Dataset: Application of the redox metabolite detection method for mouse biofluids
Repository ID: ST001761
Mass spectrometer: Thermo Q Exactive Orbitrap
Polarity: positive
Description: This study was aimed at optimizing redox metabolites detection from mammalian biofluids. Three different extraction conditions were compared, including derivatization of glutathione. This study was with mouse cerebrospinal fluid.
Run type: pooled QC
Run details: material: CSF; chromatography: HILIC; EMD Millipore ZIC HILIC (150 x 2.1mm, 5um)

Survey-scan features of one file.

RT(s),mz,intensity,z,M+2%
874,144.175,1.7e4,-,-
874,186.112,1.6e4,-,-
875,252.159,3.8e4,-,-
875,226.097,2.8e4,-,-
875,153.139,2.3e4,-,-
875,207.914,2.2e4,-,-
875,240.096,1.9e4,-,-
875,284.149,1.8e4,-,-
875,168.158,1.7e4,-,-
875,199.133,1.7e4,-,-
877,550.217,2.2e4,-,-
877,275.163,2.0e4,-,-
877,140.971,1.6e4,-,-
878,188.942,2.1e4,-,-
878,556.440,1.8e4,-,-
878,113.071,1.7e4,-,-
878,275.258,1.6e4,-,-
880,465.376,3.5e4,-,-
880,247.226,2.5e4,-,-
880,181.122,2.4e4,-,-
880,262.143,2.0e4,-,-
880,352.921,2.0e4,-,-
880,300.201,1.8e4,-,-
880,256.175,1.7e4,-,-
880,179.128,1.7e4,-,-
881,173.201,3.1e4,-,-
881,241.059,2.5e4,-,-
881,220.182,2.1e4,-,-
881,200.128,1.9e4,-,-
881,141.102,1.8e4,-,-
881,91.054,1.8e4,-,-
881,175.113,1.7e4,-,-
881,195.138,1.5e4,-,-
881,159.157,1.4e4,-,-
883,187.133,2.0e4,-,-
883,109.076,1.7e4,-,-
884,223.096,2.8e4,-,-
884,126.055,2.7e4,-,-
884,162.099,2.5e4,-,-
884,118.050,2.3e4,-,-
